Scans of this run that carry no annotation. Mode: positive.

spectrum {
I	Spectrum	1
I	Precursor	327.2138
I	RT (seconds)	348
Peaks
109.065=13
123.083=16
131.102=11
140.061=17
149.096=18
153.086=14
159.113=10
167.141=15
194.902=11
201.123=19
205.089=14
217.041=12
229.043=10
249.047=13
249.264=11
249.292=4
264.873=12
267.276=26
268.271=16
285.273=37
288.166=11
298.187=12
301.136=16
303.978=12
308.043=6
308.357=7
310.249=3
312.227=8
312.989=4
319.913=13
325.140=12
327.214=100
}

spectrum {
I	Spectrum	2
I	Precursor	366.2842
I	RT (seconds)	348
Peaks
89.058=8
116.970=7
117.097=7
119.084=6
132.914=8
133.086=10
136.924=8
151.097=8
155.144=6
174.013=7
175.129=8
181.058=7
195.121=6
197.986=7
199.170=100
200.174=16
201.176=7
201.207=7
222.146=7
238.090=7
251.166=5
293.135=7
301.250=7
311.116=5
311.137=12
311.241=7
320.295=11
321.289=6
322.229=8
343.132=11
348.252=6
349.262=32
349.366=8
350.262=9
351.241=7
359.141=6
}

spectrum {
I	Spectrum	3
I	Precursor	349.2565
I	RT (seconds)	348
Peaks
90.925=7
111.120=10
130.998=11
136.077=13
169.084=10
174.055=11
181.120=8
199.025=9
199.169=100
199.197=11
200.173=39
201.178=10
217.015=11
222.093=12
256.898=8
272.160=11
281.103=9
287.212=9
288.930=15
308.099=11
312.984=4
315.198=5
349.254=8
}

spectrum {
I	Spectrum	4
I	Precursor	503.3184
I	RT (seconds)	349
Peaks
133.085=16
155.070=9
157.011=8
158.027=10
190.978=10
199.169=39
200.175=8
213.024=9
217.107=10
241.133=11
292.084=7
303.154=9
311.125=9
320.774=7
332.170=9
361.134=7
384.210=8
437.237=8
441.295=9
445.330=7
451.476=8
473.733=8
485.207=10
500.271=10
500.356=7
500.796=8
501.291=8
503.317=100
}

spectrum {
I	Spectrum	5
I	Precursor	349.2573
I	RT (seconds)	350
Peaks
131.093=4
161.060=36
171.976=26
197.810=9
198.972=18
199.170=100
200.176=21
201.030=6
231.172=24
250.952=15
277.141=17
306.907=21
308.085=26
309.126=12
311.114=20
320.290=21
324.875=7
326.909=18
327.895=6
329.936=7
331.154=19
331.295=18
347.288=17
}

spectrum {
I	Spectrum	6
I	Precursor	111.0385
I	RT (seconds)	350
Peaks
77.998=88
79.021=100
97.027=96
}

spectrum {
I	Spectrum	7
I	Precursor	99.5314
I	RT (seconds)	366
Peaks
79.014=19
88.025=100
96.009=79
97.030=86
}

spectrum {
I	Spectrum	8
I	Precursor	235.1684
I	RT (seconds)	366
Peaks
86.094=38
123.083=24
144.075=26
177.007=18
179.107=32
180.121=23
191.143=29
193.002=25
218.050=24
218.188=26
235.172=100
}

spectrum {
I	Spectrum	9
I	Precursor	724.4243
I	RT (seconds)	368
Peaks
95.044=16
97.100=19
133.090=19
179.106=16
199.095=17
221.134=14
227.201=35
232.174=18
253.111=13
253.146=14
255.228=17
331.201=16
352.214=21
377.206=13
381.317=13
426.144=19
437.242=13
443.298=16
444.345=17
447.354=16
464.198=16
470.252=13
487.307=16
526.288=20
562.833=16
567.293=15
625.374=19
631.374=14
692.643=17
704.286=16
713.440=18
716.348=14
717.738=14
721.049=13
721.405=13
724.414=100
}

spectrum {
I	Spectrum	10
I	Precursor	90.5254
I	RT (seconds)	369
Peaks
75.440=18
88.023=100
88.203=16
}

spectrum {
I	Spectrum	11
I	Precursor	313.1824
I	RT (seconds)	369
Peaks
99.112=47
125.027=47
135.045=100
149.064=33
149.132=30
151.149=50
162.099=29
198.101=39
201.871=28
226.101=40
234.862=10
237.137=13
249.123=29
267.163=43
269.135=30
270.235=27
279.224=43
290.110=24
294.222=40
297.245=37
311.172=53
311.258=19
}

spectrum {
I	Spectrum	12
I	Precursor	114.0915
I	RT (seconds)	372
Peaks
81.027=11
114.091=100
}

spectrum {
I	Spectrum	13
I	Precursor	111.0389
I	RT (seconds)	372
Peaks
77.999=41
87.004=48
89.043=57
91.029=63
98.033=66
99.014=100
100.010=37
109.015=58
}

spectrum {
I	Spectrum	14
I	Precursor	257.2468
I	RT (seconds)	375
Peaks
97.066=46
97.100=65
103.073=79
105.050=6
110.106=54
125.094=48
149.045=57
149.127=19
152.155=44
153.130=56
164.041=59
181.982=39
196.097=48
204.185=7
215.203=40
220.210=14
234.914=35
239.085=54
239.143=49
257.251=100
}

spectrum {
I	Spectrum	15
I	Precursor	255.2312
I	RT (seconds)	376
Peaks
81.068=91
85.099=67
89.056=81
93.070=83
95.085=80
107.108=88
109.100=91
111.048=67
111.115=69
129.132=92
139.110=95
151.149=52
153.123=75
155.967=47
161.136=83
167.144=83
171.122=83
172.101=64
182.890=86
185.082=67
185.152=73
193.201=80
194.918=64
213.077=78
215.194=70
219.213=69
220.204=63
222.256=28
228.995=100
232.932=52
237.223=97
237.272=89
238.944=77
245.104=66
248.903=55
255.228=77
}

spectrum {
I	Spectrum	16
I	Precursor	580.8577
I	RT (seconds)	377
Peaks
87.045=11
89.064=12
90.062=12
101.097=10
124.082=10
133.085=14
144.063=10
156.074=13
157.122=27
171.143=14
186.108=10
227.201=100
227.230=12
236.119=10
243.116=10
254.143=11
255.231=10
283.214=10
292.206=10
334.156=14
397.755=13
407.295=10
457.285=10
464.005=11
486.469=11
495.831=12
503.353=21
544.327=10
559.325=11
567.568=14
569.877=16
570.579=12
572.843=10
573.356=15
578.420=12
580.864=13
}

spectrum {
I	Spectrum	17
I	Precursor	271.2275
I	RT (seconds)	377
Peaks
97.101=32
109.105=33
117.993=37
149.132=32
153.140=29
167.915=44
187.911=49
190.122=26
209.192=26
224.219=39
227.104=39
231.928=41
235.207=31
237.217=28
237.290=17
239.196=32
244.261=26
248.013=31
253.174=42
255.228=26
271.224=100
}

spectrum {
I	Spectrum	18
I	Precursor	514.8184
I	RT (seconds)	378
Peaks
87.047=10
89.061=7
107.069=7
109.032=7
109.100=9
111.043=9
125.036=8
125.056=7
125.093=7
127.042=9
133.086=16
145.091=10
177.109=14
179.830=8
181.157=7
227.200=100
227.245=7
228.203=23
230.110=8
238.093=8
245.104=9
252.131=8
263.058=10
263.988=9
297.052=7
349.169=7
362.749=8
365.245=9
370.962=8
422.912=8
426.234=8
430.175=7
459.213=11
506.306=7
507.317=9
514.819=8
}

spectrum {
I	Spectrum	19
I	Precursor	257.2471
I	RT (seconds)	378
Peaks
101.059=25
102.873=18
103.075=25
199.123=21
203.155=9
206.132=17
215.146=8
220.210=23
240.964=24
257.244=100
}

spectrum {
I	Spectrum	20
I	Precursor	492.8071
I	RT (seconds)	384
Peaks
87.043=2
89.062=4
99.042=5
111.046=4
130.055=3
155.070=4
177.111=4
183.174=4
184.178=2
219.124=4
220.133=2
227.200=100
228.204=18
241.106=3
241.136=3
271.238=2
285.164=2
287.144=4
340.181=3
347.172=3
365.226=5
391.191=3
393.210=4
429.734=3
435.215=4
482.308=3
484.289=8
484.795=6
485.294=4
485.781=2
492.813=3
}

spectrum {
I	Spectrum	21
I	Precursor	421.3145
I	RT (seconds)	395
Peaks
83.091=9
95.083=6
119.084=12
133.084=9
142.939=7
157.129=8
167.182=11
175.145=11
177.116=6
206.126=8
209.111=8
217.199=7
226.161=8
227.201=100
228.204=33
228.842=4
230.206=6
235.264=10
277.012=6
283.144=4
299.269=7
299.300=8
305.286=7
329.207=10
346.980=6
351.200=10
357.234=5
359.293=5
384.187=7
387.193=8
394.258=9
401.162=7
407.339=7
408.182=3
419.184=5
419.216=10
}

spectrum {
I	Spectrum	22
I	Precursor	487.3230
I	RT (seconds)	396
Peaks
89.060=6
117.090=8
133.086=12
155.070=7
177.111=7
189.046=5
189.090=10
207.064=6
227.131=5
227.197=5
228.202=8
239.141=7
254.952=8
264.214=7
304.131=8
324.320=7
341.188=6
341.239=7
348.909=6
353.181=6
363.321=7
371.069=8
377.221=5
379.165=5
385.212=9
395.115=5
407.333=10
408.323=6
434.328=5
435.029=5
452.325=6
468.138=5
471.037=8
476.849=5
484.362=6
487.324=100
}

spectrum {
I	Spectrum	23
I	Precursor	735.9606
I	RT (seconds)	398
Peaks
99.047=21
99.881=22
113.062=22
131.073=23
133.091=23
169.190=22
183.102=17
215.089=21
255.231=100
256.236=19
256.264=21
259.165=17
267.192=24
283.137=25
290.087=22
305.166=19
306.082=20
311.135=22
352.184=21
375.258=25
409.223=19
503.304=19
525.283=18
541.385=20
553.758=18
589.432=20
631.304=20
691.445=19
694.407=18
727.447=31
727.940=20
728.457=20
732.980=24
733.485=37
733.992=21
735.971=33
}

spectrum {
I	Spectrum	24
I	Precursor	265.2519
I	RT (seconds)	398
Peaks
81.066=11
82.028=61
95.087=69
137.127=44
141.122=53
151.164=30
179.068=31
191.190=42
192.183=34
209.117=51
221.155=49
246.126=53
247.244=35
248.248=42
263.207=33
265.249=100
}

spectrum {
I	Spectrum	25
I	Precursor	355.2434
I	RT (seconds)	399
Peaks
129.053=84
131.973=51
139.092=84
146.852=82
160.949=53
161.128=52
186.014=54
196.802=8
213.144=82
227.128=65
238.904=39
251.170=71
274.336=70
279.071=28
288.923=51
317.865=100
324.313=73
324.341=62
326.881=56
329.860=33
331.303=59
331.762=30
337.004=85
338.355=53
353.226=15
353.263=53
353.342=70
355.243=84
}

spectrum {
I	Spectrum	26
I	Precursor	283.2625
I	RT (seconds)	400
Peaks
83.086=35
85.065=37
93.083=28
95.085=38
97.066=29
97.101=42
99.120=35
101.063=39
103.075=67
104.044=29
107.083=49
108.845=29
111.081=36
111.116=33
121.104=36
124.896=28
125.136=37
135.040=29
135.114=100
139.115=65
149.133=63
157.119=43
165.178=28
167.144=32
185.156=31
195.185=36
208.086=32
211.195=34
213.184=39
220.865=31
247.237=67
252.100=31
259.162=32
265.251=89
266.257=42
283.266=52
}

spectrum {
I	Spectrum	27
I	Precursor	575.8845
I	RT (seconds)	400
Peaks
78.952=28
85.099=24
89.058=28
114.126=25
117.092=27
133.085=48
144.078=27
169.197=27
177.109=29
187.124=26
188.110=29
210.116=24
228.055=24
254.138=28
287.176=23
295.676=28
303.133=24
321.184=24
415.282=25
417.253=31
466.235=23
483.786=27
496.389=35
496.420=24
497.940=24
564.900=66
565.354=24
565.394=33
567.368=43
569.327=31
573.389=40
573.922=35
574.323=24
575.884=100
}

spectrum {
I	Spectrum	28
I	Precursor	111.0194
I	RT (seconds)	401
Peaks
88.005=84
88.023=91
96.012=76
100.002=81
107.017=71
111.021=100
}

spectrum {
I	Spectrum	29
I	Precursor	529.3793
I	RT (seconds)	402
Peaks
89.063=21
111.122=19
133.090=33
134.090=20
145.074=18
166.087=18
177.113=25
188.102=19
210.116=22
212.152=20
221.136=28
225.946=19
227.207=22
232.127=34
254.139=25
257.250=29
260.162=33
272.197=37
276.160=19
279.207=18
281.251=17
338.231=17
340.285=17
357.769=17
371.264=20
387.209=18
417.237=19
436.773=18
496.292=17
498.992=19
505.756=19
512.351=19
520.863=100
521.364=30
523.345=40
529.375=19
}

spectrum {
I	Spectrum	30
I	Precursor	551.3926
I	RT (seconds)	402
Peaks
87.043=40
89.059=100
89.910=35
95.092=35
115.964=32
117.087=66
119.086=33
129.049=31
133.086=35
135.098=35
146.094=44
155.097=35
175.087=34
177.132=33
186.128=38
188.107=48
206.072=34
208.138=44
210.117=34
215.084=36
232.138=56
254.102=31
338.747=43
339.215=31
342.769=35
357.776=48
437.229=35
458.784=34
459.312=38
459.789=40
492.164=31
529.966=38
542.880=58
543.383=61
545.358=47
545.853=70
}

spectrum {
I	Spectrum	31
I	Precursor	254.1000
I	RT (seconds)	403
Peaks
82.944=30
87.045=31
93.072=32
105.032=33
123.076=26
135.102=31
140.149=22
162.008=28
162.963=26
172.096=100
173.099=35
173.123=44
183.043=52
196.089=22
209.112=26
213.019=16
213.934=25
214.015=28
214.038=10
231.148=34
232.044=33
254.099=42
}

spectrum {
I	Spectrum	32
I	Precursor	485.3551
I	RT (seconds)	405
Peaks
83.083=36
89.058=64
117.096=29
133.083=45
133.107=27
144.077=30
166.089=45
177.115=61
188.104=95
221.142=59
232.129=28
234.016=26
243.149=28
254.141=41
272.167=28
276.154=46
276.854=28
294.214=55
294.721=28
316.219=29
316.711=27
335.753=28
338.758=27
347.203=32
362.715=27
384.234=63
392.744=50
393.240=29
395.228=64
404.216=29
465.381=51
476.839=55
477.346=71
479.324=100
479.816=33
480.318=32
}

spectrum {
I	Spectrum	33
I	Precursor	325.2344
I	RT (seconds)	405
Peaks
89.058=13
95.083=10
109.098=6
145.098=9
155.107=11
181.152=14
186.106=12
186.217=13
187.233=11
213.027=10
221.883=15
223.116=14
224.124=12
247.244=19
265.178=18
265.252=8
267.231=11
283.160=5
283.263=14
284.152=9
284.269=11
285.282=16
286.230=4
287.155=12
291.225=10
301.184=20
302.241=11
304.970=12
307.803=9
323.250=22
325.231=100
}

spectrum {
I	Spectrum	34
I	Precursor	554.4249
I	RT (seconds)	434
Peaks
95.085=7
97.066=7
108.092=8
131.103=5
157.119=5
167.043=5
171.104=5
173.010=7
177.113=6
191.019=6
209.077=7
227.050=5
231.187=6
252.109=6
255.231=100
256.236=15
257.235=6
270.258=7
284.869=5
303.185=6
315.185=5
339.153=6
365.849=7
376.739=6
397.193=6
405.344=6
427.203=8
457.728=6
519.044=8
525.308=6
536.995=5
537.394=10
538.396=6
539.421=6
551.383=7
554.421=16
}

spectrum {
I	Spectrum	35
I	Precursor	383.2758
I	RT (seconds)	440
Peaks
81.072=46
88.018=21
115.079=22
125.136=30
126.091=19
151.146=26
158.007=20
183.143=25
206.966=33
223.205=34
224.919=13
231.163=34
236.101=21
239.171=31
242.989=15
295.187=21
299.090=27
318.152=23
329.698=35
336.161=25
338.341=34
339.343=23
349.121=18
349.756=11
356.859=13
362.185=23
367.268=31
381.247=31
381.329=55
383.278=100
}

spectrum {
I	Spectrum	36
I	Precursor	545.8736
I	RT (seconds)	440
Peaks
87.043=32
89.059=32
97.107=35
109.098=41
124.079=43
127.111=35
144.075=36
177.111=100
191.185=40
221.128=42
232.125=36
232.168=39
241.134=35
244.168=47
276.179=37
298.159=39
308.232=36
310.182=39
312.216=34
320.180=40
331.168=41
424.311=38
437.770=41
439.243=36
439.752=33
440.260=56
484.962=32
526.862=41
535.867=39
537.354=80
537.856=43
543.412=74
543.885=37
545.881=60
}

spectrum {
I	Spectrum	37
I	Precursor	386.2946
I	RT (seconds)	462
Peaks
91.056=27
115.109=72
115.128=21
117.089=75
135.105=52
153.061=45
155.119=32
173.152=46
175.133=100
184.882=34
184.912=36
185.015=34
191.127=53
191.993=25
219.214=35
233.170=29
258.865=26
296.326=33
304.769=16
305.752=8
306.142=37
325.219=51
330.185=26
347.129=23
349.206=48
349.266=27
367.330=26
368.390=42
369.329=26
371.226=33
384.183=32
384.329=36
}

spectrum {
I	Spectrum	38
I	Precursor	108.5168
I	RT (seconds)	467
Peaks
98.013=100
99.512=92
100.014=100
103.605=42
}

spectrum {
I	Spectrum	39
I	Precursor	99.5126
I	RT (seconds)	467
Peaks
97.011=100
98.005=57
99.510=66
}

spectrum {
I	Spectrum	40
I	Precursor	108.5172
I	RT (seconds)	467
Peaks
85.048=43
97.027=51
97.875=21
98.011=100
106.010=43
}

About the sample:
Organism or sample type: Homo sapiens
Acquired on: maXis
Time: week 0
Method: C18 positive ESI, maXis Q-TOF
Treatment: personal products before study
Material: skin swab, Arm
Clinical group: healthy
Study: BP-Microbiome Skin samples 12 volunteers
